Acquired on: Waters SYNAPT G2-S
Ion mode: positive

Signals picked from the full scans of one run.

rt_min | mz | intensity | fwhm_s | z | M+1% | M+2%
4.37 | 155.0855 | 1.3e3 | 37 | - | - | -
4.37 | 171.1164 | 1.1e3 | 115 | - | - | -
4.37 | 726.2255 | 1.1e3 | 95 | - | - | -
4.37 | 145.1013 | 1.1e3 | 110 | - | - | -
4.37 | 197.1319 | 1.1e3 | 136 | - | - | -
4.37 | 181.1011 | 1.1e3 | 98 | - | - | -
4.37 | 193.1009 | 9.1e2 | 37 | - | - | -
4.37 | 263.1790 | 9.0e2 | 124 | - | - | -
4.37 | 241.1948 | 7.9e2 | 115 | - | - | -
4.37 | 551.6294 | 7.8e2 | 173 | - | - | -
4.37 | 195.1142 | 7.2e2 | 49 | - | - | -
4.37 | 137.2993 | 6.3e2 | 33 | - | - | -
4.37 | 399.2497 | 6.1e2 | 57 | - | - | -
4.37 | 251.0460 | 4.5e2 | 74 | - | - | -
4.37 | 687.3152 | 3.9e2 | 45 | - | - | -
4.37 | 255.1736 | 3.8e2 | 45 | - | - | -
4.43 | 803.2427 | 1.1e3 | 119 | - | - | -
4.43 | 157.1013 | 1.1e3 | 33 | - | - | -
4.43 | 152.0617 | 1.0e3 | 54 | - | - | -
4.43 | 540.2739 | 1.0e3 | 81 | - | - | -
4.43 | 241.1579 | 9.9e2 | 95 | - | - | -
4.43 | 674.3089 | 9.0e2 | 15 | - | - | -
4.43 | 135.0667 | 8.8e2 | 29 | - | - | -
4.43 | 596.3029 | 7.5e2 | 49 | - | - | -
4.43 | 538.1617 | 6.8e2 | 98 | - | - | -
4.43 | 728.2272 | 5.6e2 | 61 | - | - | -
4.43 | 231.2504 | 5.1e2 | 40 | - | - | -
4.49 | 196.9828 | 7.7e2 | 20 | - | - | -
4.49 | 249.1644 | 5.9e2 | 32 | - | - | -
4.49 | 369.3834 | 5.6e2 | 212 | - | - | -
4.49 | 137.3311 | 5.5e2 | 17 | - | - | -
4.49 | 181.0097 | 5.2e2 | 20 | - | - | -
4.57 | 235.0139 | 1.2e3 | 24 | - | - | -
4.57 | 535.3178 | 1.1e3 | 42 | - | - | -
4.57 | 130.1232 | 1.0e3 | 32 | - | - | -
4.57 | 112.1122 | 7.4e2 | 17 | - | - | -
4.57 | 137.1248 | 5.7e2 | 29 | - | - | -
4.57 | 317.2254 | 5.2e2 | 52 | - | - | -
4.63 | 666.3792 | 1.3e3 | 90 | 1 | 64 | -
4.63 | 363.2861 | 7.1e2 | 91 | - | - | -
4.63 | 137.1075 | 6.4e2 | 36 | - | - | -
4.63 | 139.1231 | 5.0e2 | 158 | - | - | -
4.63 | 628.5403 | 4.6e2 | 37 | - | - | -
4.63 | 137.1366 | 4.3e2 | 29 | - | - | -
4.63 | 137.2580 | 4.2e2 | 20 | - | - | -
4.63 | 137.3527 | 4.0e2 | 40 | - | - | -
4.71 | 334.3373 | 1.2e3 | 221 | - | - | -
4.71 | 268.2638 | 1.0e3 | 73 | - | - | -
4.71 | 752.2355 | 8.6e2 | 140 | - | - | -
4.71 | 252.1693 | 4.0e2 | 20 | - | - | -
4.77 | 343.9917 | 5.6e2 | 41 | - | - | -
4.77 | 228.1017 | 5.2e2 | 69 | - | - | -
4.85 | 613.1781 | 1.0e3 | 94 | - | - | -
4.85 | 206.1177 | 9.1e2 | 32 | - | - | -
4.85 | 166.0720 | 6.5e2 | 20 | - | - | -
4.85 | 177.1126 | 5.6e2 | 126 | - | - | -
4.85 | 652.4041 | 4.7e2 | 65 | - | - | -
4.85 | 328.2065 | 4.6e2 | 134 | - | - | -
4.85 | 614.1724 | 3.5e2 | 25 | - | - | -
4.91 | 332.2425 | 1.3e3 | 28 | - | - | -
4.91 | 417.0330 | 9.6e2 | 17 | - | - | -
4.91 | 326.9652 | 8.9e2 | 201 | - | - | -
4.91 | 478.2570 | 8.0e2 | 28 | - | - | -
4.91 | 519.9861 | 6.0e2 | 20 | - | - | -
4.91 | 173.0427 | 5.6e2 | 25 | - | - | -
4.96 | 391.0525 | 1.3e3 | 20 | - | - | -
4.96 | 497.0555 | 1.3e3 | 20 | - | - | -
4.96 | 342.0446 | 1.3e3 | 20 | - | - | -
4.96 | 207.0323 | 8.1e2 | 160 | - | - | -
4.96 | 358.9781 | 7.6e2 | 24 | - | - | -
4.96 | 466.9809 | 7.3e2 | 24 | - | - | -
4.96 | 464.9837 | 5.7e2 | 24 | - | - | -
4.96 | 324.9860 | 4.9e2 | 69 | - | - | -
5.04 | 172.0966 | 1.3e3 | 20 | - | - | -
5.04 | 763.2142 | 1.2e3 | 188 | - | - | -
5.04 | 442.0570 | 1.1e3 | 20 | - | - | -
5.04 | 416.0354 | 9.3e2 | 52 | - | - | -
5.04 | 395.0464 | 9.1e2 | 20 | - | - | -
5.04 | 177.0437 | 8.1e2 | 17 | - | - | -
5.04 | 179.0407 | 7.9e2 | 17 | - | - | -
5.04 | 283.0479 | 7.7e2 | 114 | - | - | -
5.04 | 424.3043 | 7.2e2 | 53 | - | - | -
5.04 | 150.0915 | 5.3e2 | 20 | - | - | -
5.04 | 330.2290 | 5.2e2 | 49 | - | - | -
5.04 | 489.0552 | 3.5e2 | 24 | - | - | -
5.10 | 429.0901 | 8.6e2 | 25 | - | - | -
5.10 | 336.2388 | 5.6e2 | 37 | - | - | -
5.10 | 478.2623 | 4.8e2 | 32 | - | - | -
5.10 | 209.0115 | 4.2e2 | 62 | - | - | -
5.10 | 388.2530 | 3.5e2 | 40 | - | - | -
5.18 | 331.2084 | 8.5e2 | 72 | - | - | -
5.18 | 486.4960 | 6.4e2 | 57 | - | - | -
5.18 | 126.0913 | 6.0e2 | 28 | - | - | -
5.18 | 126.0225 | 4.0e2 | 42 | - | - | -
5.18 | 415.0980 | 3.8e2 | 25 | - | - | -
5.18 | 415.2538 | 3.1e2 | 25 | - | - | -
5.24 | 486.5011 | 9.7e2 | 94 | - | - | -
5.24 | 371.2510 | 9.2e2 | 32 | - | - | -
5.24 | 520.3289 | 9.1e2 | 33 | - | - | -
5.24 | 297.2175 | 6.5e2 | 106 | - | - | -
